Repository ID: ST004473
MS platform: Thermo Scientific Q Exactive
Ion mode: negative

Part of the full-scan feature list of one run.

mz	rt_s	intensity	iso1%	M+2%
297.280	136	1.1e7	20	-
587.505	136	6.4e6	46	-
310.284	136	3.2e6	-	-
607.474	136	2.0e6	46	-
305.249	137	1.8e7	22	3
343.286	137	1.5e7	22	5
307.264	137	1.4e7	22	-
287.611	137	5.9e6	-	-
340.294	137	2.9e6	-	-
611.505	137	2.4e6	-	-
467.374	137	1.6e6	42	-
567.536	137	2.4e7	40	8
301.218	137	1.2e7	20	-
365.269	137	1.6e6	-	-
248.024	138	2.3e7	9	5
110.976	138	1.6e7	-	-
283.264	138	1.0e9	20	2
281.249	138	1.6e8	19	-
271.192	138	9.2e6	16	-
565.521	138	6.9e6	32	-
353.306	138	3.2e6	-	-
255.361	138	2.9e6	17	-
288.114	138	1.8e6	-	-
339.291	138	1.3e7	-	-
381.301	138	1.8e6	32	-
395.317	138	1.7e6	-	-
295.264	138	1.7e6	-	-
284.114	139	1.7e6	34	-
539.504	139	1.7e7	39	9
269.249	139	1.4e7	23	-
563.505	139	5.7e6	36	-
241.072	139	3.4e6	16	-
655.422	139	2.1e6	36	-
409.296	139	1.8e6	31	-
559.474	139	1.7e6	43	-
279.233	139	1.6e8	20	-
288.620	139	5.0e6	28	-
277.218	139	4.5e6	19	-
425.328	139	4.1e6	-	-
447.135	139	4.0e6	18	-
379.252	139	3.4e6	-	-
253.218	139	6.5e6	-	-
285.207	139	5.3e6	17	-
341.270	139	5.2e6	22	-
367.285	139	3.2e6	32	-
535.473	139	2.6e6	41	-
537.489	139	2.6e6	41	-
511.473	140	5.8e6	34	7
255.233	140	5.8e8	17	1
283.418	140	6.3e6	20	-
241.218	140	6.2e6	18	-
187.134	140	2.3e6	-	-
315.254	140	9.9e6	21	5
311.259	140	7.0e6	18	-
339.254	141	3.4e6	25	-
283.083	141	2.6e6	-	-
351.221	141	1.7e6	29	-
397.296	141	1.9e6	-	-
283.108	141	2.5e6	21	-
297.244	142	3.9e7	20	-
227.202	142	1.0e7	16	-
325.239	142	6.2e6	22	-
213.186	142	4.1e6	-	-
353.270	142	2.9e6	25	-
243.087	142	2.0e6	-	-
323.223	142	1.6e6	23	-
383.281	142	5.8e6	23	-
695.313	142	5.6e6	-	-
299.202	142	2.2e6	22	-
367.249	142	2.0e6	-	-
296.617	143	3.0e6	29	-
293.176	143	2.7e6	-	-
371.281	143	1.7e6	-	-
696.316	143	2.3e6	19	-
283.229	143	3.4e6	18	-
199.170	144	9.4e6	14	-
173.118	144	3.0e6	-	-
239.060	144	9.7e6	-	-
269.213	144	1.8e7	17	-
129.056	144	2.5e6	-	-
299.259	145	6.7e6	20	-
273.098	145	5.9e6	14	-
461.250	145	2.4e6	60	-
327.218	145	2.2e6	-	-
355.249	145	2.2e6	-	-
257.176	145	1.7e6	-	-
185.155	146	2.9e6	13	-
315.182	146	2.3e6	19	-
255.197	146	4.7e7	16	1
165.041	146	9.6e6	5	-
289.130	146	9.3e6	15	-
229.145	147	1.1e7	-	-
297.207	147	4.0e6	19	-
275.114	147	3.0e6	14	-
385.296	147	1.7e6	-	-
341.234	147	8.0e6	22	-
243.160	147	5.8e6	14	-
311.223	147	4.7e6	21	-
283.192	147	9.1e6	18	-
205.160	147	4.8e6	18	-
78.919	147	4.5e6	-	-
171.139	148	8.1e6	11	-
155.002	148	4.8e6	-	-
314.078	148	2.0e6	-	-
138.020	148	1.9e6	-	-
273.135	148	1.1e7	14	-
313.079	148	1.1e7	-	-
80.917	148	8.3e6	-	-
253.145	148	5.1e6	-	-
241.181	148	4.6e6	18	-
271.228	148	3.7e6	-	-
325.202	148	2.9e6	22	-
223.029	148	2.7e6	-	-
329.234	148	2.5e6	-	-
281.176	148	2.4e6	20	-
455.338	148	1.8e6	35	-
399.275	148	1.8e6	-	-
417.058	149	2.6e6	24	-
413.291	149	3.3e6	25	-
389.053	149	1.7e6	-	-
417.594	149	4.8e6	-	-
133.992	149	1.6e6	-	-
417.652	150	1.9e6	27	-
434.266	151	9.1e6	28	-
417.054	151	5.5e6	25	-
259.119	151	4.4e6	-	-
285.171	151	2.0e6	-	-
246.992	151	1.7e6	-	-
215.056	151	1.6e6	-	-
401.292	151	1.6e6	-	-
461.238	151	1.5e6	-	-
80.917	151	3.3e7	-	-
78.919	151	3.1e7	-	-
437.227	151	1.6e7	21	89
389.050	151	7.8e6	23	-
157.123	151	6.0e6	-	-
110.976	151	5.9e6	-	-
374.245	151	5.6e6	22	-
371.244	151	4.3e6	-	-
211.134	151	3.5e6	-	-
357.302	151	2.8e6	24	-
389.590	151	2.6e6	20	-
299.077	151	2.5e6	-	-
383.317	151	1.7e6	-	-
415.307	151	1.6e6	-	-
417.322	151	8.0e8	25	4
393.278	151	2.4e7	-	-
420.297	151	1.1e7	24	-
512.269	151	7.4e6	-	-
555.273	151	6.2e6	30	-
445.354	151	5.4e6	-	-
369.302	151	3.0e6	-	-
613.542	151	2.6e6	-	-
416.993	151	2.3e6	-	-
399.239	151	2.1e6	-	-
257.212	151	2.0e6	-	-
383.208	151	1.9e6	-	-
769.504	151	1.8e6	-	-
383.244	151	1.6e6	-	-
245.067	151	1.5e6	-	-
403.307	151	1.0e7	22	-
357.228	151	2.2e6	-	-
641.573	151	1.9e6	-	-
389.535	152	1.1e7	24	-
343.213	152	2.0e6	-	-
395.275	152	7.3e6	-	-
394.281	152	5.4e6	-	-
248.998	152	4.5e6	10	-
311.169	152	1.8e6	-	-
397.222	152	1.6e6	-	-
299.114	152	5.2e6	-	-
388.995	152	4.3e6	-	-
405.178	152	1.6e6	-	-
457.282	152	1.6e6	-	-
513.272	153	2.7e6	-	-
339.182	153	1.8e6	-	-
325.184	153	1.7e6	-	-
389.048	153	1.3e7	-	-
375.276	153	1.0e7	23	-
417.052	153	5.2e6	-	-
116.929	153	4.5e6	-	-
389.584	153	4.2e6	-	-
329.270	153	2.8e6	-	-
397.186	153	2.5e6	-	-
385.223	153	2.3e6	22	-
396.277	153	1.9e6	-	-
417.647	153	1.6e6	-	-
389.291	153	1.6e9	23	3
255.233	153	5.7e7	18	2
365.247	153	2.3e7	22	29
507.273	153	1.5e7	31	-
227.165	153	9.1e6	15	-
409.196	153	6.6e6	24	95
343.176	153	4.2e6	-	-
269.176	153	2.9e6	-	-
167.035	153	2.6e6	-	-
483.274	153	2.5e6	-	-
695.565	153	2.4e6	48	-
325.129	153	2.2e6	-	-
285.098	153	2.2e6	-	-
